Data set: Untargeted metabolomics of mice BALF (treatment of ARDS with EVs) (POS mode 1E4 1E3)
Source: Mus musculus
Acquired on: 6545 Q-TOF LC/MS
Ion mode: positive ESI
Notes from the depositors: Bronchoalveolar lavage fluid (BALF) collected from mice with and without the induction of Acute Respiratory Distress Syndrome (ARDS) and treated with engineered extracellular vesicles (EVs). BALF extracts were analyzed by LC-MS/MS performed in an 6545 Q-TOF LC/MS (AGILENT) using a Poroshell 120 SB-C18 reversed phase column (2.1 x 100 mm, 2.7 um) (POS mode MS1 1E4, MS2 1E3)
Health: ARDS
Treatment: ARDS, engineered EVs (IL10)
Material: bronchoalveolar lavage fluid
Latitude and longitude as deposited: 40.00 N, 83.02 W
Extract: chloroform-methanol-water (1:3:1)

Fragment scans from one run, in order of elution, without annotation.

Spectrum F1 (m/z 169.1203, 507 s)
strong (>30%): 119.0087 136.9320
medium (5-30%): 68.9953 81.0662 108.9679 111.0443 118.9190 132.0332 151.0337 169.1187

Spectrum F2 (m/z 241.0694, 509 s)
strong (>30%): 59.0489 181.0453 219.1167
medium (5-30%): 161.9155 164.9018 175.0560 219.1665

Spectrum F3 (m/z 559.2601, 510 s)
strong (>30%): 83.0486 141.0527 155.0698 169.0849 331.1718 405.2104 421.2033 423.2205 541.2451 559.2554

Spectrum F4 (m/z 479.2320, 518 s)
strong (>30%): 215.0907 243.1278 259.1026 287.1452 357.0245 393.1980 407.1869 424.7941 434.2020 436.1810

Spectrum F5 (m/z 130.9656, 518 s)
strong (>30%): 84.9598
medium (5-30%): 86.9715 130.9680
weak (<5%): 88.1130 102.9426 121.9591

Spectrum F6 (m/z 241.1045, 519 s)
strong (>30%): 84.9587 241.1049
medium (5-30%): 73.0258 111.0314 131.0854 132.9940 167.0949 190.9635 193.0908 209.0488

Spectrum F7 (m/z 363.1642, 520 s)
strong (>30%): 287.1435 331.1720 333.1516 361.1452 363.1623
medium (5-30%): 149.0215 266.9107 269.9710 280.9301 331.0031

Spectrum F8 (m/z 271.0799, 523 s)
strong (>30%): 271.0798
medium (5-30%): 263.1437
weak (<5%): 233.0675 238.9056 252.9489 252.9931 253.9260

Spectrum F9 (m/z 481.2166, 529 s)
strong (>30%): 435.2209 481.2185
medium (5-30%): 140.0428 213.1252 273.0926 278.8206 315.0036 317.1232 361.1428 463.2179

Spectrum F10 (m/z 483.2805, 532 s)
strong (>30%): 87.0444
medium (5-30%): 89.0615 113.0586 117.0898 133.0872
weak (<5%): 73.0661 157.0809 319.1360 437.2258 465.1700

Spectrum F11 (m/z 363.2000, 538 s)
strong (>30%): 331.1748 363.2007
medium (5-30%): 200.9358 326.8532 327.8978
weak (<5%): 145.0225 196.9024 207.0603 220.9226 221.0867

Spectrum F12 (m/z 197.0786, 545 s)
strong (>30%): 57.0322 112.9886 116.9645 146.9563 147.0032 148.9309 148.9590
medium (5-30%): 91.0514 179.0535
weak (<5%): 57.0597

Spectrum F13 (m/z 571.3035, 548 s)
strong (>30%): 553.2850
medium (5-30%): 497.2268
weak (<5%): 83.0521 151.1128 318.1568 347.1645 498.2301 507.2802 545.9697 554.2893

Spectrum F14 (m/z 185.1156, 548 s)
strong (>30%): 120.9535 122.9668 134.9792 136.9856 185.1126
medium (5-30%): 82.9805 97.0631 104.9017 104.9555 106.9735

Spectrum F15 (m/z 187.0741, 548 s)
strong (>30%): 124.9597 136.9319 138.9793 151.0455 168.9956
medium (5-30%): 116.9760 122.9517

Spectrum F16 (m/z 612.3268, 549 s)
strong (>30%): 612.3260
medium (5-30%): 594.8955 597.7537 601.0511 603.7418 606.4989 610.6231 610.7083 610.8105
weak (<5%): 510.2772

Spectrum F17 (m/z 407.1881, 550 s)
strong (>30%): 377.1813 405.1742 407.1916
medium (5-30%): 118.0864 223.0581 347.1714 375.2006
weak (<5%): 131.0821 378.1878 379.1956

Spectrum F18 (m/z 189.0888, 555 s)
strong (>30%): 60.9842 83.0833 84.9595 128.0088 133.9336
medium (5-30%): 51.9605 134.9413 144.9247 156.9010 160.9221

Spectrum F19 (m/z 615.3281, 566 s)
strong (>30%): 597.3111
medium (5-30%): 541.2531
weak (<5%): 83.0487 87.0429 287.1460 464.2802 519.7835 534.3260 551.3062 598.3109

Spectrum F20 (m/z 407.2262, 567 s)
strong (>30%): 375.1990 407.2242
medium (5-30%): 213.1790 303.0145
weak (<5%): 159.0514 273.8640 287.1282 288.8719 315.1357 323.8637

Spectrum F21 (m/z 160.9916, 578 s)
strong (>30%): 85.0133 117.0015 129.0035 160.9926
medium (5-30%): 56.9413 68.9827 97.9395 112.9486 116.9609 134.9403

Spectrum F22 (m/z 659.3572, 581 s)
strong (>30%): 641.3380 659.3646
medium (5-30%): 83.0483 585.2828
weak (<5%): 95.0068 101.0584 331.1764 391.1634 595.3283 600.1009

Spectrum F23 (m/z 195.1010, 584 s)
strong (>30%): 84.9587 148.9563 195.1006
medium (5-30%): 101.9409 133.0017 142.9470 150.9639 162.9109
weak (<5%): 149.1717 151.1219

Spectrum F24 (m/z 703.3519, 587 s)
strong (>30%): 703.3542
medium (5-30%): 693.3880 698.2449 700.6050 701.3791 701.4493 701.5391 701.6407 701.7147 701.8215

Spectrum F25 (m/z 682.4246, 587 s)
strong (>30%): 682.4258
medium (5-30%): 669.8281 670.4382 678.2524 678.5006 679.1359 679.1948 679.5637 680.0516 680.1193

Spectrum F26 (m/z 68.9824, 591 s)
strong (>30%): 68.9800
weak (<5%): 69.0183

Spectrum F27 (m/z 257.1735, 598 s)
strong (>30%): 257.1736
medium (5-30%): 206.9154 211.0670
weak (<5%): 79.9535 207.1039 221.1110 224.9461 234.8941

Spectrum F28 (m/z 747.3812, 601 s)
strong (>30%): 747.3788
medium (5-30%): 737.4006 738.9308 744.2576 744.2943 744.4797 744.7493 744.8683 745.6810 745.7620

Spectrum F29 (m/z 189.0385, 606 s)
strong (>30%): 73.0647 84.9601 114.9678 155.9658
medium (5-30%): 71.0481 157.1141
weak (<5%): 73.1033

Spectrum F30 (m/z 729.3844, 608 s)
strong (>30%): 729.3825
medium (5-30%): 727.7982 727.8614
weak (<5%): 723.1740 724.1320 724.5434 724.9342 725.0139 727.1639 727.6886

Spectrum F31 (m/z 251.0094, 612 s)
strong (>30%): 188.9719 205.0026
medium (5-30%): 56.9645 81.0314 84.9624 188.9984 191.0701 191.9489 214.9404 218.9261

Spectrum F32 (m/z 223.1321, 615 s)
strong (>30%): 84.9616 93.0281 111.0117 119.0873 161.0372 165.0356 191.1076
medium (5-30%): 111.0396 158.9576 204.9832

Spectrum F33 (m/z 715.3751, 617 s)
strong (>30%): 715.3755
weak (<5%): 685.9108 703.4810 709.1140 711.8820 712.1423 712.3041 712.4059 713.3055 713.4432

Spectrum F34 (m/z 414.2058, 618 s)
strong (>30%): 414.2057
medium (5-30%): 391.1811
weak (<5%): 179.1044 347.1998 349.9889 378.8434 391.6849 406.2344 407.8224

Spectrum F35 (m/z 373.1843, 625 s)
strong (>30%): 373.1819
weak (<5%): 133.0821 262.1298 322.8654 335.1856 340.8474 341.1551 351.2043 355.0746 359.1843

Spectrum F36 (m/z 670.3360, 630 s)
strong (>30%): 670.3364
medium (5-30%): 667.3839 668.0121 668.2197 668.5155
weak (<5%): 659.8184 667.5364 667.6399 668.4689 668.7460

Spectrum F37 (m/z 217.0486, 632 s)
strong (>30%): 83.9871 127.0012 152.9792 184.8319 186.9687 217.0477
medium (5-30%): 69.0038 124.1061 185.1701 186.9962

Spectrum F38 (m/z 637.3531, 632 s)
strong (>30%): 637.3506
medium (5-30%): 632.9901 633.7616 634.1466 634.2823 634.3759 635.0673 635.1659 635.5631 635.7802

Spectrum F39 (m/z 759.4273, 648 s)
strong (>30%): 759.4371
medium (5-30%): 755.9805
weak (<5%): 741.8376 756.8043 756.8469 756.9010 757.3265 757.5852 757.7794 757.8649

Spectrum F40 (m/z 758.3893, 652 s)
strong (>30%): 758.3885
medium (5-30%): 748.6426 754.7864 754.8832 755.0398
weak (<5%): 658.8126 690.2365 751.5596 755.9731 756.6194

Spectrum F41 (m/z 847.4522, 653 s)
strong (>30%): 847.4538
medium (5-30%): 730.1236 826.1490 827.1948 842.8427 843.3760 844.1793 845.5709 845.7468 845.8024

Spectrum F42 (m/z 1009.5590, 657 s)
strong (>30%): 1009.5581
weak (<5%): 933.2653 990.5685 997.4847 1002.1088 1005.5900 1007.0487 1007.3717 1007.7026 1007.7633

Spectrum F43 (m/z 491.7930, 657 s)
strong (>30%): 491.7920
weak (<5%): 56.9632 89.0628 133.0892 254.1462 481.1231 482.3066 483.2820 483.7841 489.2163

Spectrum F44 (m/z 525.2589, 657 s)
strong (>30%): 502.2562 525.2576
medium (5-30%): 502.7564
weak (<5%): 501.7507 502.1967 514.1518

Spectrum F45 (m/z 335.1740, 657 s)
strong (>30%): 335.1740
weak (<5%): 243.1512 303.0259

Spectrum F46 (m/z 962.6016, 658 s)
strong (>30%): 962.6053
medium (5-30%): 956.4170 958.3553 958.6564 958.7181 959.5552 959.6193 960.1919 960.2500 960.8825

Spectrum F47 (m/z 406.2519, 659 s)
strong (>30%): 406.2523
medium (5-30%): 353.2133
weak (<5%): 89.0595 221.1368 389.0718

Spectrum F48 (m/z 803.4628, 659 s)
strong (>30%): 803.4630
medium (5-30%): 798.2800 801.1304
weak (<5%): 796.9219 800.5941 800.7086 800.9840 801.3686 801.8474 801.9626

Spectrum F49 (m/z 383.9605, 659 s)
strong (>30%): 383.9604
weak (<5%): 351.2391 377.9574

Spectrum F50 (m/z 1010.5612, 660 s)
strong (>30%): 1010.5627
medium (5-30%): 1009.0322
weak (<5%): 598.7704 624.3146 943.4557 955.5828 957.3964 1006.0383 1006.9477 1008.8832

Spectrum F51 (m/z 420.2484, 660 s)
strong (>30%): 406.2519 406.7507 420.2474
medium (5-30%): 133.0895 384.2281 384.3010 384.7309 407.2503
weak (<5%): 89.0593 205.1088

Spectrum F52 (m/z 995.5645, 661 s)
strong (>30%): 995.5615
weak (<5%): 893.6749 974.9908 992.0743 992.7637 992.8294 993.2121 993.4088 993.6229 993.7104

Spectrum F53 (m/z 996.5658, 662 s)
strong (>30%): 996.5656
weak (<5%): 966.4998 966.6600 981.8940 992.6236 993.5363 994.4222 994.7242 994.7770 994.9467

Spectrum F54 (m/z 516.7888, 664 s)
strong (>30%): 516.7887
weak (<5%): 514.7925

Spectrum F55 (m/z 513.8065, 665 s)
strong (>30%): 513.8062
weak (<5%): 133.0843 166.0917 232.1277 409.1833 469.2468 505.2962

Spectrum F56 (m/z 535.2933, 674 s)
strong (>30%): 535.2925
weak (<5%): 89.0576 90.1195 133.0867 210.1157 219.1275 232.1259 458.4411 527.3069 527.8060

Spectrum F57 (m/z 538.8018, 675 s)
strong (>30%): 538.2996 538.8018
weak (<5%): 537.6458 538.5317 538.9142 538.9512

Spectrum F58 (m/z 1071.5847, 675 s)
strong (>30%): 1071.5840
weak (<5%): 676.5215 719.9592 812.6766 879.1298 931.1162 931.3865 1063.4224 1065.1462 1067.0448

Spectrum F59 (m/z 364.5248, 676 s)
strong (>30%): 189.0466 234.0381 272.7497 361.2128

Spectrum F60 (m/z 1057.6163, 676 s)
strong (>30%): 1057.6143
weak (<5%): 530.8027 796.7272 909.2242 918.0930 919.6596 1053.4409 1054.4302 1054.4993 1055.1460
